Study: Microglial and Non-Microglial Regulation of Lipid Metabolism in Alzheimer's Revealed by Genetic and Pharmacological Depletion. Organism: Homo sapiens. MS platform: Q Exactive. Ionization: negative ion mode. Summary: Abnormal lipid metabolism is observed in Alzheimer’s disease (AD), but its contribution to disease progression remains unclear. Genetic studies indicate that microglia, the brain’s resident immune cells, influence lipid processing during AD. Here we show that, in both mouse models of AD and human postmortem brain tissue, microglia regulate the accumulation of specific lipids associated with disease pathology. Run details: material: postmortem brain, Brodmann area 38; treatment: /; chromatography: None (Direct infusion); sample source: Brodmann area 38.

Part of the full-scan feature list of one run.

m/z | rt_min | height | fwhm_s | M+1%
619.912 | 1.81 | 3.5e5 | 10 | -
738.495 | 1.81 | 2.0e5 | 14 | -
749.989 | 1.81 | 1.8e5 | 2 | -
736.982 | 1.81 | 1.5e5 | 8 | -
726.997 | 1.81 | 1.2e5 | 2 | -
725.989 | 1.81 | 1.2e5 | 2 | -
762.501 | 1.81 | 6.9e4 | 2 | -
743.435 | 1.92 | 9.6e4 | 20 | -
758.927 | 1.95 | 1.1e5 | 5 | -
751.501 | 1.95 | 5.9e4 | 21 | -
560.450 | 1.98 | 1.2e5 | 12 | -
676.942 | 1.98 | 1.2e5 | 8 | -
748.478 | 1.98 | 9.5e4 | 12 | -
893.423 | 1.98 | 6.5e4 | 13 | -
791.931 | 1.98 | 6.5e4 | 4 | -
584.946 | 1.99 | 9.6e4 | 10 | -
667.939 | 1.99 | 9.3e4 | 8 | -
634.943 | 2.00 | 7.4e4 | 7 | -
853.571 | 2.00 | 6.9e4 | 3 | -
575.952 | 2.00 | 6.3e4 | 14 | -
708.431 | 2.01 | 8.5e5 | 3 | 38
559.948 | 2.01 | 4.3e5 | 12 | -
642.940 | 2.01 | 3.9e5 | 11 | -
609.944 | 2.01 | 3.9e5 | 6 | -
920.839 | 2.01 | 3.8e5 | 11 | -
659.941 | 2.01 | 3.5e5 | 12 | -
592.943 | 2.01 | 3.4e5 | 8 | -
742.933 | 2.01 | 2.9e5 | 12 | -
692.936 | 2.01 | 2.9e5 | 7 | -
775.928 | 2.01 | 2.5e5 | 9 | -
842.925 | 2.01 | 2.3e5 | 3 | -
792.929 | 2.01 | 2.3e5 | 6 | -
709.937 | 2.01 | 2.2e5 | 7 | -
725.932 | 2.01 | 2.1e5 | 7 | 40
675.935 | 2.01 | 2.1e5 | 16 | -
576.949 | 2.01 | 2.0e5 | 3 | -
875.921 | 2.01 | 1.9e5 | 7 | 24
759.934 | 2.01 | 1.7e5 | 7 | 28
925.917 | 2.01 | 1.7e5 | 11 | 45
786.844 | 2.01 | 1.7e5 | 7 | -
892.922 | 2.01 | 1.6e5 | 16 | -
908.917 | 2.01 | 1.4e5 | 12 | -
858.920 | 2.01 | 1.4e5 | 16 | 61
958.913 | 2.01 | 1.4e5 | 3 | 47
992.915 | 2.01 | 1.3e5 | 11 | -
942.918 | 2.01 | 1.3e5 | 9 | -
711.431 | 2.01 | 1.2e5 | 3 | 27
808.923 | 2.01 | 1.1e5 | 9 | -
558.950 | 2.01 | 1.1e5 | 6 | -
643.442 | 2.01 | 1.1e5 | 6 | -
867.514 | 2.01 | 1.0e5 | 3 | -
727.501 | 2.01 | 9.8e4 | 4 | -
608.947 | 2.01 | 9.8e4 | 7 | -
610.446 | 2.01 | 9.7e4 | 6 | -
809.930 | 2.01 | 9.6e4 | 4 | -
660.443 | 2.01 | 9.6e4 | 18 | -
580.959 | 2.01 | 9.4e4 | 6 | -
617.942 | 2.01 | 8.6e4 | 18 | -
793.431 | 2.01 | 8.6e4 | 6 | -
624.949 | 2.01 | 8.6e4 | 12 | 33
693.439 | 2.01 | 8.6e4 | 13 | -
826.426 | 2.01 | 8.4e4 | 3 | 98
941.914 | 2.01 | 8.3e4 | 6 | -
641.942 | 2.01 | 8.3e4 | 11 | -
741.936 | 2.01 | 8.3e4 | 3 | -
722.447 | 2.01 | 8.2e4 | 4 | 32
593.445 | 2.01 | 8.0e4 | 11 | -
575.941 | 2.01 | 7.9e4 | 3 | -
690.939 | 2.01 | 7.6e4 | 15 | -
991.910 | 2.01 | 7.6e4 | 17 | -
586.492 | 2.01 | 7.5e4 | 6 | -
776.430 | 2.01 | 7.4e4 | 15 | -
926.419 | 2.01 | 7.3e4 | 5 | 104
876.423 | 2.01 | 7.1e4 | 17 | 65
680.951 | 2.01 | 7.0e4 | 16 | -
659.544 | 2.01 | 7.0e4 | 7 | 38
891.919 | 2.01 | 6.9e4 | 7 | 57
658.944 | 2.01 | 6.9e4 | 12 | -
762.500 | 2.01 | 6.8e4 | 3 | 74
735.974 | 2.01 | 6.8e4 | 3 | -
691.939 | 2.01 | 6.8e4 | 7 | -
605.366 | 2.01 | 6.7e4 | 3 | -
760.435 | 2.01 | 6.7e4 | 3 | 73
790.932 | 2.01 | 6.6e4 | 10 | -
590.946 | 2.01 | 6.6e4 | 8 | -
566.949 | 2.01 | 6.5e4 | 7 | -
711.974 | 2.01 | 6.4e4 | 3 | -
817.928 | 2.01 | 6.3e4 | 13 | -
750.930 | 2.01 | 6.3e4 | 6 | -
841.925 | 2.01 | 6.0e4 | 7 | -
976.415 | 2.01 | 6.0e4 | 3 | 75
715.468 | 2.01 | 5.8e4 | 6 | -
791.934 | 2.03 | 6.6e4 | 9 | -
717.935 | 2.04 | 7.1e4 | 7 | -
700.934 | 2.04 | 6.2e4 | 20 | -
567.945 | 2.05 | 7.7e4 | 10 | -
843.427 | 2.05 | 7.2e4 | 6 | -
825.925 | 2.06 | 2.1e5 | 16 | -
975.914 | 2.06 | 1.5e5 | 16 | -
626.945 | 2.06 | 1.5e5 | 12 | -
625.938 | 2.06 | 1.5e5 | 12 | -
591.946 | 2.06 | 7.8e4 | 6 | -
909.922 | 2.06 | 6.6e4 | 5 | 32
776.935 | 2.06 | 6.5e4 | 8 | -
800.926 | 2.07 | 7.1e4 | 7 | -
766.509 | 2.07 | 6.1e4 | 3 | -
900.919 | 2.07 | 5.8e4 | 4 | -
987.833 | 2.14 | 2.9e5 | 11 | -
795.544 | 2.14 | 2.2e5 | 8 | -
724.480 | 2.14 | 1.9e5 | 8 | 93
834.555 | 2.14 | 1.4e5 | 7 | -
941.797 | 2.14 | 1.2e5 | 3 | -
804.511 | 2.14 | 1.1e5 | 4 | -
887.840 | 2.14 | 1.0e5 | 4 | -
774.522 | 2.14 | 9.3e4 | 2 | -
767.931 | 2.14 | 8.9e4 | 4 | -
726.434 | 2.14 | 8.2e4 | 12 | -
599.495 | 2.14 | 7.9e4 | 2 | -
970.930 | 2.14 | 7.6e4 | 2 | -
746.481 | 2.14 | 7.4e4 | 2 | -
919.630 | 2.14 | 7.3e4 | 7 | -
891.636 | 2.14 | 6.9e4 | 4 | -
830.527 | 2.14 | 6.1e4 | 7 | -
659.941 | 2.20 | 2.3e5 | 7 | -
792.930 | 2.20 | 2.0e5 | 3 | -
898.501 | 2.20 | 1.8e5 | 5 | 52
736.480 | 2.20 | 1.7e5 | 5 | 83
892.922 | 2.20 | 1.4e5 | 3 | -
576.949 | 2.20 | 1.3e5 | 4 | -
852.835 | 2.20 | 1.3e5 | 7 | -
739.501 | 2.20 | 1.3e5 | 6 | -
958.913 | 2.20 | 1.0e5 | 4 | -
930.491 | 2.20 | 9.9e4 | 3 | 57
626.945 | 2.20 | 9.8e4 | 4 | -
748.478 | 2.20 | 9.7e4 | 3 | 108
797.526 | 2.20 | 9.0e4 | 4 | 60
761.510 | 2.20 | 8.5e4 | 7 | -
942.918 | 2.20 | 8.5e4 | 4 | -
770.525 | 2.20 | 8.4e4 | 3 | -
659.545 | 2.20 | 7.8e4 | 3 | 44
720.512 | 2.20 | 7.1e4 | 3 | -
802.532 | 2.20 | 6.4e4 | 4 | -
667.939 | 2.20 | 6.2e4 | 4 | -
777.558 | 2.20 | 5.9e4 | 4 | -
885.542 | 2.21 | 6.3e6 | 4 | 52
835.525 | 2.21 | 6.0e6 | 4 | 35
789.541 | 2.21 | 2.4e6 | 4 | 19
986.830 | 2.21 | 1.7e6 | 4 | 17
786.522 | 2.21 | 1.6e6 | 4 | 49
778.508 | 2.21 | 1.6e6 | 3 | -
708.431 | 2.21 | 1.2e6 | 3 | -
694.468 | 2.21 | 1.1e6 | 4 | 24
883.526 | 2.21 | 8.6e5 | 3 | 55
888.616 | 2.21 | 8.6e5 | 3 | 57
686.470 | 2.21 | 8.2e5 | 4 | -
857.510 | 2.21 | 7.9e5 | 4 | 48
848.537 | 2.21 | 7.2e5 | 4 | -
794.540 | 2.21 | 5.6e5 | 3 | 40
904.611 | 2.21 | 4.2e5 | 4 | 54
832.543 | 2.21 | 4.0e5 | 3 | 49
808.543 | 2.21 | 4.0e5 | 4 | 58
600.507 | 2.21 | 3.9e5 | 4 | -
710.427 | 2.21 | 3.5e5 | 2 | 41
906.627 | 2.21 | 3.4e5 | 3 | 62
814.554 | 2.21 | 3.4e5 | 4 | 49
766.532 | 2.21 | 3.3e5 | 3 | 57
747.511 | 2.21 | 2.9e5 | 4 | 49
750.538 | 2.21 | 2.9e5 | 3 | 47
816.570 | 2.21 | 2.9e5 | 3 | 46
832.507 | 2.21 | 2.8e5 | 3 | -
737.487 | 2.21 | 2.8e5 | 5 | 92
813.542 | 2.21 | 2.7e5 | 4 | -
790.531 | 2.21 | 2.6e5 | 3 | -
909.542 | 2.21 | 2.5e5 | 3 | 56
836.571 | 2.21 | 2.5e5 | 4 | 52
866.512 | 2.21 | 2.4e5 | 3 | -
825.541 | 2.21 | 2.4e5 | 4 | 23
863.558 | 2.21 | 2.2e5 | 4 | 60
778.569 | 2.21 | 2.2e5 | 4 | 66
749.488 | 2.21 | 2.1e5 | 4 | 48
598.492 | 2.21 | 2.0e5 | 3 | -
861.542 | 2.21 | 2.0e5 | 4 | -
775.542 | 2.21 | 1.9e5 | 3 | -
892.611 | 2.21 | 1.8e5 | 3 | 47
866.584 | 2.21 | 1.8e5 | 4 | 65
808.507 | 2.21 | 1.8e5 | 3 | 48
916.647 | 2.21 | 1.7e5 | 3 | 62
852.568 | 2.21 | 1.7e5 | 7 | 53
725.990 | 2.21 | 1.6e5 | 3 | 102
903.635 | 2.21 | 1.6e5 | 4 | 32
875.922 | 2.21 | 1.6e5 | 5 | -
806.526 | 2.21 | 1.6e5 | 4 | 58
620.414 | 2.21 | 1.6e5 | 7 | -
913.573 | 2.21 | 1.5e5 | 3 | -
747.490 | 2.21 | 1.4e5 | 4 | 29
758.527 | 2.21 | 1.3e5 | 3 | -
735.472 | 2.21 | 1.3e5 | 7 | -
726.538 | 2.21 | 1.3e5 | 4 | -
932.642 | 2.21 | 1.3e5 | 4 | 51
841.570 | 2.21 | 1.2e5 | 3 | -
712.480 | 2.21 | 1.2e5 | 4 | -
586.492 | 2.21 | 1.1e5 | 3 | -
822.522 | 2.21 | 1.1e5 | 4 | -
886.599 | 2.21 | 1.1e5 | 2 | -
850.550 | 2.21 | 1.1e5 | 4 | -
881.511 | 2.21 | 1.1e5 | 5 | -
802.553 | 2.21 | 1.1e5 | 4 | 64
920.643 | 2.21 | 1.1e5 | 3 | 51
882.523 | 2.21 | 1.0e5 | 4 | -
682.584 | 2.21 | 9.7e4 | 3 | 54
765.561 | 2.21 | 8.9e4 | 3 | -
816.526 | 2.21 | 8.9e4 | 2 | -
713.487 | 2.21 | 8.7e4 | 5 | -
917.532 | 2.21 | 8.7e4 | 3 | -
850.516 | 2.21 | 8.3e4 | 3 | 43
769.528 | 2.21 | 8.0e4 | 2 | -
711.974 | 2.21 | 8.0e4 | 2 | -
726.939 | 2.21 | 7.8e4 | 5 | -
628.538 | 2.21 | 7.8e4 | 4 | -
728.005 | 2.21 | 7.6e4 | 6 | -
784.507 | 2.21 | 7.5e4 | 3 | -
970.931 | 2.21 | 7.5e4 | 6 | -
942.800 | 2.21 | 7.4e4 | 3 | -
715.468 | 2.21 | 7.4e4 | 4 | -
842.584 | 2.21 | 7.4e4 | 8 | -
746.481 | 2.21 | 7.3e4 | 5 | -
960.927 | 2.21 | 7.2e4 | 3 | -
764.518 | 2.21 | 7.1e4 | 7 | -
776.430 | 2.21 | 7.0e4 | 6 | -
821.510 | 2.21 | 7.0e4 | 4 | -
807.495 | 2.21 | 6.9e4 | 3 | -
871.527 | 2.21 | 6.8e4 | 3 | -
822.556 | 2.21 | 6.7e4 | 3 | 39
763.504 | 2.21 | 6.7e4 | 4 | -
834.480 | 2.21 | 6.6e4 | 23 | -
780.524 | 2.21 | 6.5e4 | 4 | 64
742.533 | 2.21 | 6.5e4 | 4 | -
658.439 | 2.21 | 6.5e4 | 3 | -
878.596 | 2.21 | 6.4e4 | 4 | 59
681.468 | 2.21 | 6.3e4 | 2 | -
801.541 | 2.21 | 6.3e4 | 3 | -
805.514 | 2.21 | 6.2e4 | 4 | -
806.563 | 2.21 | 6.2e4 | 3 | -
826.509 | 2.21 | 6.0e4 | 3 | -
790.932 | 2.21 | 6.0e4 | 6 | 64
860.630 | 2.21 | 5.8e4 | 4 | -
722.447 | 2.29 | 8.0e4 | 3 | -
592.943 | 2.35 | 1.7e5 | 3 | -
692.937 | 2.35 | 1.7e5 | 6 | -
784.543 | 2.35 | 1.6e5 | 4 | -
792.930 | 2.35 | 1.4e5 | 3 | -
659.941 | 2.35 | 1.4e5 | 3 | -
825.925 | 2.35 | 1.0e5 | 5 | -
556.312 | 2.35 | 6.0e4 | 3 | -
832.507 | 2.35 | 1.8e5 | 4 | -
834.555 | 2.35 | 1.3e5 | 3 | -
882.521 | 2.35 | 8.9e4 | 3 | -
775.541 | 2.36 | 1.4e5 | 4 | -
899.504 | 2.36 | 7.9e4 | 4 | -
850.547 | 2.36 | 7.2e4 | 3 | -
774.522 | 2.40 | 7.9e4 | 4 | -
841.572 | 2.49 | 8.9e4 | 9 | -
720.512 | 2.49 | 6.7e4 | 13 | -
806.526 | 2.57 | 1.3e5 | 16 | -
748.470 | 2.57 | 6.2e4 | 6 | -
748.479 | 2.60 | 7.8e4 | 9 | -
792.547 | 2.63 | 6.2e4 | 2 | -
905.614 | 2.70 | 1.7e5 | 34 | -
893.614 | 2.70 | 7.3e4 | 13 | -
780.524 | 2.70 | 5.8e4 | 23 | -
949.521 | 2.70 | 9.3e4 | 20 | -
864.564 | 2.73 | 1.2e5 | 21 | 45
750.997 | 2.73 | 1.1e5 | 8 | -
747.490 | 2.73 | 1.1e5 | 26 | -
809.510 | 2.73 | 7.8e4 | 34 | -
761.989 | 2.73 | 5.9e4 | 8 | -
862.548 | 2.74 | 9.1e4 | 15 | -
819.530 | 2.74 | 8.8e4 | 14 | 51
749.526 | 2.74 | 6.6e4 | 12 | -
725.487 | 2.76 | 2.3e5 | 9 | -
750.493 | 2.76 | 1.5e5 | 13 | -
723.974 | 2.76 | 1.3e5 | 8 | -
682.584 | 2.76 | 8.4e4 | 9 | -
619.912 | 2.79 | 4.0e5 | 10 | -
747.511 | 2.79 | 2.5e5 | 34 | -
738.494 | 2.79 | 2.2e5 | 21 | -
786.844 | 2.79 | 1.7e5 | 20 | -
736.480 | 2.79 | 1.7e5 | 38 | -
913.573 | 2.79 | 1.3e5 | 13 | -
887.840 | 2.79 | 1.0e5 | 29 | -
735.974 | 2.79 | 8.7e4 | 14 | -
566.437 | 2.79 | 8.1e4 | 20 | -
797.526 | 2.79 | 8.0e4 | 8 | -
713.989 | 2.79 | 6.6e4 | 7 | -
933.645 | 2.79 | 6.2e4 | 8 | 37
906.627 | 2.83 | 2.6e5 | 27 | -
778.569 | 2.83 | 1.8e5 | 34 | -
818.527 | 2.83 | 1.6e5 | 20 | -
815.557 | 2.83 | 1.3e5 | 34 | -
808.506 | 2.83 | 1.3e5 | 14 | -
817.573 | 2.83 | 1.1e5 | 18 | -
794.563 | 2.83 | 1.1e5 | 14 | -
765.561 | 2.83 | 8.5e4 | 14 | -
807.529 | 2.83 | 8.3e4 | 13 | -
740.004 | 2.83 | 7.3e4 | 7 | -
974.823 | 2.83 | 6.9e4 | 14 | -
700.522 | 2.83 | 5.9e4 | 14 | -
860.536 | 2.83 | 5.9e4 | 5 | -
727.501 | 2.84 | 8.7e4 | 12 | 53
886.598 | 2.84 | 7.7e4 | 12 | -
711.472 | 2.85 | 6.9e4 | 5 | -
586.492 | 2.86 | 7.8e4 | 5 | 52
594.374 | 2.86 | 5.9e4 | 4 | -
762.501 | 2.87 | 9.3e4 | 13 | -
659.544 | 2.87 | 8.6e4 | 20 | -
748.470 | 2.92 | 1.1e5 | 7 | -
720.853 | 2.92 | 6.5e4 | 19 | -
852.835 | 2.93 | 1.5e5 | 14 | -
711.431 | 2.93 | 1.3e5 | 20 | 17
722.447 | 2.93 | 9.3e4 | 19 | -
769.528 | 2.93 | 6.6e4 | 7 | -
760.941 | 2.93 | 6.3e4 | 21 | -
830.527 | 2.93 | 5.8e4 | 6 | -
736.982 | 2.94 | 1.5e5 | 21 | -
738.997 | 2.94 | 1.4e5 | 7 | -
749.488 | 2.94 | 1.3e5 | 9 | 108
761.487 | 2.94 | 7.9e4 | 7 | -
778.507 | 2.96 | 1.2e6 | 21 | 44
619.410 | 2.96 | 4.4e5 | 7 | 34
774.538 | 2.96 | 2.2e5 | 7 | -
692.461 | 2.96 | 1.8e5 | 20 | -
861.542 | 2.96 | 1.7e5 | 33 | -
907.630 | 2.96 | 1.4e5 | 25 | 33
820.506 | 2.96 | 1.2e5 | 7 | 156
917.532 | 2.96 | 8.6e4 | 7 | 59
930.490 | 2.96 | 8.5e4 | 21 | -
911.557 | 2.96 | 6.9e4 | 15 | -
606.374 | 2.96 | 6.0e4 | 7 | -
726.940 | 2.96 | 5.9e4 | 6 | -
835.525 | 2.97 | 4.8e6 | 34 | -
886.545 | 2.97 | 2.5e6 | 21 | -
986.829 | 2.97 | 1.6e6 | 20 | 18
708.431 | 2.97 | 1.0e6 | 20 | 39
686.470 | 2.97 | 7.3e5 | 21 | 45
952.828 | 2.97 | 7.2e5 | 20 | 17
888.615 | 2.97 | 6.5e5 | 7 | -
886.837 | 2.97 | 6.3e5 | 20 | -
744.475 | 2.97 | 5.3e5 | 34 | 46
794.540 | 2.97 | 4.4e5 | 20 | 49
920.839 | 2.97 | 4.3e5 | 20 | 21
808.543 | 2.97 | 3.4e5 | 34 | 50
600.507 | 2.97 | 3.3e5 | 6 | 43
884.530 | 2.97 | 3.2e5 | 21 | -
849.540 | 2.97 | 3.1e5 | 7 | -
790.531 | 2.97 | 2.5e5 | 20 | 72
750.537 | 2.97 | 2.3e5 | 7 | 54
813.541 | 2.97 | 2.0e5 | 20 | -
863.558 | 2.97 | 1.9e5 | 26 | -
866.512 | 2.97 | 1.9e5 | 21 | -
972.826 | 2.97 | 1.9e5 | 20 | -
825.541 | 2.97 | 1.9e5 | 21 | -
565.434 | 2.97 | 1.8e5 | 20 | -
909.541 | 2.97 | 1.7e5 | 7 | -
724.480 | 2.97 | 1.7e5 | 7 | 82
598.491 | 2.97 | 1.7e5 | 7 | 48
592.401 | 2.97 | 1.6e5 | 38 | 21
898.500 | 2.97 | 1.5e5 | 21 | -
916.647 | 2.97 | 1.5e5 | 7 | -
773.527 | 2.97 | 1.5e5 | 21 | -
866.584 | 2.97 | 1.5e5 | 7 | -
768.524 | 2.97 | 1.4e5 | 14 | -
714.465 | 2.97 | 1.3e5 | 21 | -
767.535 | 2.97 | 1.3e5 | 7 | -
575.439 | 2.97 | 1.2e5 | 20 | -
890.629 | 2.97 | 1.1e5 | 7 | -
739.501 | 2.97 | 1.1e5 | 20 | -
748.520 | 2.97 | 1.1e5 | 21 | -
941.797 | 2.97 | 1.0e5 | 6 | 62
748.981 | 2.97 | 1.0e5 | 7 | -
776.554 | 2.97 | 9.7e4 | 21 | 52
804.511 | 2.97 | 9.6e4 | 21 | -
926.925 | 2.97 | 9.5e4 | 29 | -
932.641 | 2.97 | 9.3e4 | 7 | -
713.487 | 2.97 | 9.3e4 | 12 | 79
764.517 | 2.97 | 8.6e4 | 7 | 47
853.571 | 2.97 | 8.6e4 | 25 | -
860.934 | 2.97 | 7.7e4 | 21 | -
850.517 | 2.97 | 7.7e4 | 7 | -
816.525 | 2.97 | 7.5e4 | 6 | 52
826.933 | 2.97 | 6.8e4 | 8 | -
938.825 | 2.97 | 6.7e4 | 21 | -
981.511 | 2.97 | 6.3e4 | 6 | -
567.431 | 2.97 | 6.3e4 | 6 | 41
970.931 | 2.97 | 6.2e4 | 15 | -
770.525 | 2.97 | 6.1e4 | 7 | -
686.851 | 2.97 | 6.1e4 | 6 | -
763.503 | 2.97 | 5.9e4 | 12 | -
681.467 | 2.97 | 5.9e4 | 16 | -
960.927 | 2.97 | 5.9e4 | 12 | -
766.532 | 2.99 | 3.0e5 | 34 | -
